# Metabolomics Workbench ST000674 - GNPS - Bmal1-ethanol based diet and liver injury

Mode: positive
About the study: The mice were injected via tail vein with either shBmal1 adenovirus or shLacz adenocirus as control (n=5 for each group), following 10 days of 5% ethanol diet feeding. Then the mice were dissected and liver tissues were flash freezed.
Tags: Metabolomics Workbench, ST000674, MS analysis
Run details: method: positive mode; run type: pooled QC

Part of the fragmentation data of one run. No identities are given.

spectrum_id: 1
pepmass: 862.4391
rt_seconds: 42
mzs: [119.0847,133.0629,281.1380,297.1338,415.2094,416.2109,417.2173,429.2234,430.2322,431.2079,432.2374,433.2477,446.2654,447.2491,447.2694,448.2307,845.5322,862.4455]
intensities: [12.0,5.4,5.4,23.8,100.0,14.1,4.0,4.3,11.0,53.0,34.5,3.8,4.4,9.9,3.9,19.7,5.6,44.2]

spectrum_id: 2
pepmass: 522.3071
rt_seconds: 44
mzs: [141.0120,194.0688,215.1773,227.1499,265.1069,325.1166,329.2358,346.2710,372.9680,393.0891,437.1862,437.2048,449.1505,460.1757,460.1888,477.1357,522.3106]
intensities: [2.5,3.0,2.1,3.2,8.1,2.6,1.3,24.3,1.4,17.7,10.2,5.9,21.0,11.5,4.6,14.0,100.0]

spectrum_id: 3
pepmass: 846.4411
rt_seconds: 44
mzs: [119.0858,135.0806,281.1383,295.1176,397.2007,415.2097,432.2369,846.4401]
intensities: [11.8,4.6,10.3,2.6,3.0,100.0,36.2,13.4]

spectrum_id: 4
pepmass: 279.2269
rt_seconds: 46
mzs: [54.9879,67.0585,81.0712,98.9766,121.0310,149.0221,158.9967,159.0327,173.0522,177.0426,201.0461,205.0873,219.0193,219.0539,219.0906]
intensities: [2.5,2.5,2.1,100.0,2.5,30.1,50.4,71.6,3.0,2.1,21.2,3.0,6.3,17.4,17.2]

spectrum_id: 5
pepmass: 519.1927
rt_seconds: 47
mzs: [119.0872,395.0987,415.2125,416.2175,437.1920,459.1735,502.2780]
intensities: [3.1,2.2,2.0,9.9,100.0,17.4,5.2]

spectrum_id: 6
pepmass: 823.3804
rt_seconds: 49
mzs: [407.1823,408.1857,409.1697,437.1934,438.1970,439.1978,453.1686,455.1696,616.1747,823.3779]
intensities: [6.0,9.6,31.4,100.0,14.1,8.4,4.6,3.3,19.9,53.9]

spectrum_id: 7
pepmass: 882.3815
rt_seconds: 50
mzs: [415.3497,439.2066,453.1718,454.1747,467.1464,467.1778,467.2048,468.1859,468.2269,468.3096,514.3116,614.1747,616.1738,617.1862,618.1862,654.1305,748.2455,882.3898]
intensities: [3.1,3.2,23.7,28.3,6.7,52.8,12.6,100.0,5.6,7.2,13.8,3.8,51.7,18.5,14.9,3.9,4.2,34.4]

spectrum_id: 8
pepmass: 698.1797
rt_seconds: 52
mzs: [521.1397,594.1682,638.1580,656.1653,698.1802]
intensities: [13.3,20.6,100.0,7.3,38.3]

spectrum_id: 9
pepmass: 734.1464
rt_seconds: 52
mzs: [437.1998,521.1375,557.1578,594.1659,616.1780,617.1848,638.1586,656.1690,674.2308,734.1449]
intensities: [3.0,13.4,3.7,21.2,100.0,3.5,83.7,6.9,22.9,63.6]

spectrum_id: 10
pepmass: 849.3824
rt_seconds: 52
mzs: [415.2189,416.2190,417.2169,434.2437,435.1741,435.2189,435.2576,437.1905,453.1788,616.1707,639.1728,702.2594,849.3831]
intensities: [3.7,3.1,7.6,2.4,100.0,3.0,2.6,92.9,2.8,5.6,4.9,4.0,38.9]

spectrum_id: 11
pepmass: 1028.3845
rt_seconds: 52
mzs: [614.1793,616.1724,1028.3802]
intensities: [100.0,15.4,33.2]

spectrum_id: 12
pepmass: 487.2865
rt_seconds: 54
mzs: [59.0633,88.0800,88.1145,89.1139,102.1307,103.0879,119.0884,135.0883,230.2484,415.2239,427.1381,427.2000,434.2653,470.2178,470.2392,487.2856]
intensities: [11.4,3.1,14.5,6.2,4.1,9.9,4.0,1.9,4.9,3.3,6.7,1.7,1.7,3.5,8.8,100.0]

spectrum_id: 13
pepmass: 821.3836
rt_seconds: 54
mzs: [407.1830,437.1934,453.1680,821.3782]
intensities: [86.1,100.0,5.4,37.3]

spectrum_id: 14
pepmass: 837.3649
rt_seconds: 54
mzs: [421.2029,421.2152,422.1984,423.1580,423.2162,423.2474,437.1909,438.1964,439.2077,453.1652,495.2079,616.1706,616.1849,617.1738,636.1611,637.1574,837.3607]
intensities: [5.8,5.9,12.5,100.0,13.0,4.5,13.8,10.3,8.6,89.9,5.8,9.3,7.0,2.2,6.6,18.9,27.3]

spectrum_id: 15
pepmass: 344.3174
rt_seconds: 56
mzs: [77.0426,98.9852,105.0354,106.0359,119.0867,135.1170,152.0617,163.0755,164.0776,174.9930,215.0257,250.9980,251.0559,285.1811,327.0086,327.0774,327.1998,344.3128]
intensities: [3.6,16.0,9.7,5.3,3.5,3.7,3.0,31.2,24.3,14.4,7.2,11.6,6.6,3.8,29.7,100.0,10.4,12.6]

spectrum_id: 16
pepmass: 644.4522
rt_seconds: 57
mzs: [230.2471,459.2706,644.4468]
intensities: [100.0,2.5,22.8]

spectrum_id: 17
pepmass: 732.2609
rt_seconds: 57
mzs: [420.1842,519.1417,555.1723,592.1765,614.1789,615.1952,616.1750,616.1988,617.1790,636.1672,654.1173,654.1614,672.0972,672.1331,672.2244,672.2547,732.2509,732.2706]
intensities: [3.6,10.0,2.9,13.7,100.0,5.8,12.9,3.9,25.6,37.9,38.4,7.1,3.7,13.2,7.1,5.2,4.4,7.5]

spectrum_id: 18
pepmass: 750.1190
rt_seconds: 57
mzs: [437.1913,438.1964,610.1371,614.1746,617.1803,632.1727,654.1272,672.1323,750.1147]
intensities: [4.1,3.1,15.5,2.3,9.1,2.1,69.7,6.2,100.0]

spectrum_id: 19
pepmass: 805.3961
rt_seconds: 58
mzs: [391.1530,391.1869,407.1801,420.1930,421.1974,423.1630,437.1920,614.1727,614.1915,616.1779,617.1802,618.1779,655.1161,703.2391,805.3903]
intensities: [14.7,30.5,18.5,3.4,24.4,2.3,100.0,3.7,2.1,16.7,6.1,4.0,4.0,2.7,20.8]

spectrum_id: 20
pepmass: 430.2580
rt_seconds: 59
mzs: [88.0786,88.1141,105.0671,119.0873,133.0645,134.1069,199.1138,233.1234,235.1313,251.1270,263.1223,279.1232,385.2060,395.1834,413.1932,413.2175,415.2275,430.2619]
intensities: [4.9,48.4,2.0,2.0,74.4,2.9,2.0,3.3,2.2,55.9,2.3,12.0,17.7,6.9,9.3,2.2,2.2,100.0]

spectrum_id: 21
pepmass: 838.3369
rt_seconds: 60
mzs: [423.1671,424.1445,424.1755,453.1667,454.1780,481.2146,521.1476,540.2970,594.1683,614.2029,616.1659,616.1908,617.1780,638.1586,714.1335,742.1256,778.0959,838.3348]
intensities: [4.6,3.9,5.6,3.6,5.0,3.7,11.0,5.5,27.2,4.9,20.6,12.4,25.8,95.8,2.3,4.9,10.2,100.0]

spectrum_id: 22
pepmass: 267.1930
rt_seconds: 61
mzs: [98.9855,101.1072,133.0645,191.1758,207.1772,211.1115,226.0724]
intensities: [100.0,17.2,9.8,17.7,43.0,31.0,6.4]

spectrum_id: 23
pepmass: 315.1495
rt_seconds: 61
mzs: [91.0560,92.0584,149.0239,150.0264,151.0273,172.0925,176.9520,194.9628,205.0869,206.0883,207.0797,207.0949,241.0718,273.1897,280.2303,287.1364,297.2230,298.0704]
intensities: [100.0,34.1,74.6,45.2,36.4,8.6,6.6,29.9,18.8,28.3,14.2,14.2,20.4,21.8,33.0,11.2,22.7,22.7]

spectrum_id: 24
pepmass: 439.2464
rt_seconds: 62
mzs: [119.0845,133.0647,214.9534,261.1183,368.3119,386.3183,439.2530]
intensities: [72.5,33.2,7.8,32.4,15.4,15.7,100.0]

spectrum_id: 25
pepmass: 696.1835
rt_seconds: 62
mzs: [496.1617,519.1476,521.1420,577.1483,592.1751,636.1624,654.1761,678.1502,696.1846]
intensities: [2.5,21.2,2.2,2.4,19.3,100.0,6.0,2.6,45.7]

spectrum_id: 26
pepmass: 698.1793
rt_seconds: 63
mzs: [498.1530,521.1359,579.1469,594.1680,638.1584,656.1646,698.1812]
intensities: [2.2,14.5,2.1,20.9,100.0,7.6,43.7]

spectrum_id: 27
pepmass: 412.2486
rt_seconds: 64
mzs: [74.1026,83.0880,100.1133,199.1113,221.1488,245.1116,245.1206,261.1033,395.3297,412.2481]
intensities: [3.9,11.1,91.7,3.4,2.7,4.2,7.2,3.9,4.8,100.0]

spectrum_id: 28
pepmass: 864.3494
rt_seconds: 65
mzs: [498.1496,521.1310,566.3189,594.1694,616.1736,618.1602,636.1705,638.1594,654.1307,656.1685,864.3531]
intensities: [2.9,5.1,2.3,18.2,2.5,1.9,2.3,93.9,3.9,9.7,100.0]

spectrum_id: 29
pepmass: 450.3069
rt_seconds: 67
mzs: [81.0724,113.0226,119.0824,141.0203,159.0239,159.0311,194.0659,239.2366,257.2445,274.2810,309.2422,390.0931,397.2579,397.3086,415.2626,433.1400,433.1577,433.1826]
intensities: [11.1,8.7,35.8,98.1,10.3,44.0,100.0,44.4,48.4,54.3,43.3,16.2,24.5,65.4,33.4,34.1,8.5,8.5]

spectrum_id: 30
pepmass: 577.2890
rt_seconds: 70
mzs: [59.0636,133.0853,165.0894,221.1432,234.1971,277.2202,278.2220,360.1980,419.1837,447.2669,448.2576,480.1797,503.1872,503.2334,517.1302,519.3371,560.3874,577.2855]
intensities: [3.0,2.2,2.3,2.5,2.1,4.5,3.4,1.9,5.1,1.6,3.3,1.9,3.2,1.5,2.5,2.9,24.4,100.0]

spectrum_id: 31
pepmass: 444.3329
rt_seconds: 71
mzs: [57.0723,89.0637,121.0671,133.0669,133.0827,165.0924,177.1140,209.1168,233.1897,277.2079,299.1549,315.1778,399.2063,399.2487,426.3704,427.2081,427.3054,444.3311]
intensities: [4.1,6.7,9.0,4.3,3.1,10.3,4.4,7.3,4.4,4.5,3.6,56.2,5.0,22.6,2.6,6.9,79.7,100.0]

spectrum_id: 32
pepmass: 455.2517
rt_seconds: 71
mzs: [59.0623,119.0848,312.2603,384.2976,384.3208,384.3429,402.3493,455.2521]
intensities: [22.6,6.6,5.5,15.2,6.1,6.1,6.2,100.0]

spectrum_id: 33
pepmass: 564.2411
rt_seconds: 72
mzs: [133.0658,184.0760,192.9692,259.1039,279.1247,367.1863,367.2066,413.1992,461.2105,479.1902,503.1907,504.1930,520.3533,521.1924,521.2135,547.2606,547.2960,547.3356]
intensities: [9.4,6.4,2.2,3.4,6.1,13.0,7.8,10.5,5.6,4.6,100.0,7.0,3.6,3.0,9.5,14.6,5.5,7.3]

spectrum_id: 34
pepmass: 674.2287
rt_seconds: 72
mzs: [555.1671,557.1612,614.1800,616.1750,674.2253]
intensities: [4.4,3.2,100.0,61.5,12.1]

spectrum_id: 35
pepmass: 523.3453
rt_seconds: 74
mzs: [86.1000,124.9980,126.0006,127.0061,184.0735,185.0751,186.0778,187.0799,337.2627,505.3459,521.6882,523.3466]
intensities: [1.0,2.0,0.8,1.4,26.5,19.4,18.2,8.1,0.6,1.9,2.1,100.0]

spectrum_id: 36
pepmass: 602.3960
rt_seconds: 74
mzs: [184.0728,479.1828,526.3284,544.3375,602.3930]
intensities: [36.8,2.3,2.7,100.0,12.2]

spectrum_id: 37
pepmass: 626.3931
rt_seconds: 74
mzs: [184.0736,503.1909,550.3374,568.3380,626.3923]
intensities: [29.2,2.5,3.0,100.0,11.6]

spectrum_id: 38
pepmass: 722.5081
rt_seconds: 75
mzs: [133.0873,177.1116,247.1999,291.2347,335.2614,579.3358,616.1788,617.1778,661.4374,662.2398,705.4385,705.4807,722.5012]
intensities: [1.6,1.1,0.9,3.5,1.0,2.2,3.8,39.5,1.2,2.1,1.0,11.8,100.0]

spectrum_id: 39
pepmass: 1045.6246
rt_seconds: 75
mzs: [184.0739,502.3271,520.3397,526.3290,544.3399,568.3418,1045.6245]
intensities: [17.7,2.8,100.0,2.2,90.7,8.5,82.6]

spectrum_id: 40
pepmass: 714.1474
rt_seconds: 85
mzs: [595.1030,610.1443,616.1741,654.1254,672.1374,714.1422]
intensities: [2.8,10.3,2.3,100.0,7.2,75.2]

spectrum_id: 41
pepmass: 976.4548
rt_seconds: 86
mzs: [616.1757,674.2294,976.4540]
intensities: [100.0,27.6,19.8]

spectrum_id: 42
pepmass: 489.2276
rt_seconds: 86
mzs: [59.0632,105.0710,119.0542,325.2265,431.1800,489.2294]
intensities: [19.1,12.7,2.6,4.3,6.5,100.0]

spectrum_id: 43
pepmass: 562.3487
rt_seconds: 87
mzs: [86.1052,113.0977,113.1031,132.1412,184.0729,313.2784,347.0705,363.2820,377.0819,433.1302,433.1587,502.1282,503.2326,545.2416,545.2794,545.3898,562.3539]
intensities: [0.8,5.2,0.9,7.7,38.1,0.8,1.7,3.5,4.4,4.3,8.5,1.0,1.0,18.9,4.8,1.1,100.0]

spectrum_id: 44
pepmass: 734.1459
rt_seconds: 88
mzs: [521.1367,557.1633,594.1726,616.1766,638.1558,656.1705,674.1658,674.2211,674.2422,734.1437]
intensities: [13.1,2.3,14.6,100.0,90.6,6.3,2.4,10.0,6.5,56.5]

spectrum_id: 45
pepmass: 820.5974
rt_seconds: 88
mzs: [89.0623,133.0845,177.1110,441.2659,459.2443,481.1954,483.2447,518.3238,542.2498,542.3209,591.3635,632.1741,635.3822,702.2606,760.2914,803.5646,803.5884,820.5989]
intensities: [0.8,1.7,1.7,1.1,1.3,1.6,3.4,10.6,1.3,22.4,1.2,0.9,8.1,1.1,2.7,1.1,0.8,100.0]

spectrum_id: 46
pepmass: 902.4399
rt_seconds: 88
mzs: [616.1755,617.1805,674.2274,902.4412]
intensities: [100.0,2.2,25.4,13.5]

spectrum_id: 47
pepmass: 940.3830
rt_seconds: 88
mzs: [498.1558,521.1319,594.1606,614.1965,616.1764,617.1812,638.1251,638.1575,652.1501,656.1733,661.1343,662.1373,662.2249,662.2382,880.3116,880.3409,895.4095,940.3713]
intensities: [2.4,2.7,2.6,2.0,41.8,23.0,3.2,59.2,2.0,6.0,2.8,4.8,3.1,3.4,3.2,1.6,8.0,100.0]

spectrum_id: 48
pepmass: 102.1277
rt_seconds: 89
mzs: [58.0687,60.0483,60.0844,74.0981,102.1294]
intensities: [6.8,100.0,11.5,4.2,85.5]

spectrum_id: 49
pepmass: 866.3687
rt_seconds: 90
mzs: [521.1404,594.1688,638.1557,656.1660,866.3669]
intensities: [7.4,15.4,100.0,5.8,93.4]

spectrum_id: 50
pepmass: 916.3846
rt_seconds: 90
mzs: [521.1389,594.1688,616.1747,638.1580,656.1649,916.3803]
intensities: [4.6,11.1,2.8,78.8,5.4,100.0]

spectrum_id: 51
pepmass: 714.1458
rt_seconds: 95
mzs: [537.1274,610.1369,654.1246,672.1385,714.1472]
intensities: [2.6,14.6,100.0,6.0,77.9]

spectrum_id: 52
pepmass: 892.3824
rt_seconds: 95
mzs: [521.1414,594.1667,638.1576,656.1650,892.3812]
intensities: [6.6,14.3,98.6,8.5,100.0]

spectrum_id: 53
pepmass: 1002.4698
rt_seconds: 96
mzs: [496.3423,518.3148,616.1735,617.1772,674.2242,991.6647,1002.4583]
intensities: [3.5,2.6,100.0,2.1,26.9,3.7,22.1]

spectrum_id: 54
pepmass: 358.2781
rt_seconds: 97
mzs: [123.0738,141.0930,152.0642,165.0676,167.0889,168.0897,191.1263,221.2207,229.0410,245.2224,247.0625,298.1743,341.0950,341.1496,341.2516]
intensities: [2.8,3.8,4.7,2.5,2.5,2.5,2.7,3.8,12.6,4.0,2.0,4.4,100.0,3.6,26.3]

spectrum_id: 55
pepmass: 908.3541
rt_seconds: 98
mzs: [313.2686,437.2909,454.2922,455.2937,518.3189,610.1401,654.1310,672.1447,908.3504]
intensities: [2.6,3.7,12.5,13.8,3.1,6.6,66.8,5.0,100.0]

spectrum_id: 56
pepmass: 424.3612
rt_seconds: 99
mzs: [89.0619,133.0871,151.0995,177.1126,195.1220,239.1489,407.2505,407.3376,424.3590]
intensities: [12.0,17.2,2.3,6.1,3.6,87.7,4.3,41.5,100.0]

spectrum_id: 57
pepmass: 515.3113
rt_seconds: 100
mzs: [86.0982,104.1090,162.9494,184.0708,192.9556,240.1019,286.9383,295.1895,313.2744,316.9524,346.0145,419.1903,431.1868,475.2113,478.2526,478.3248,485.7805,515.3118]
intensities: [1.8,9.4,3.7,1.7,2.1,1.8,1.0,1.9,2.5,2.1,0.9,1.3,5.8,2.1,1.1,19.1,7.8,100.0]

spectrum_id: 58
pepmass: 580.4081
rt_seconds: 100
mzs: [184.0733,504.3459,522.3553,580.4059]
intensities: [50.8,4.3,100.0,9.5]

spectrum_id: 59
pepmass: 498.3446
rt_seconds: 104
mzs: [86.0984,104.1084,105.1118,106.1129,125.0003,184.0739,185.0767,186.0782,314.2802,315.2811,421.2644,480.3353,496.7594,498.3460]
intensities: [1.0,4.7,1.8,0.5,1.5,17.8,8.5,6.5,0.6,1.1,0.8,11.6,0.7,100.0]

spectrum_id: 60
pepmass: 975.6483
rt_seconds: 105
mzs: [184.0740,496.3410,504.3451,522.3564,975.6413]
intensities: [7.5,57.2,2.5,100.0,51.4]
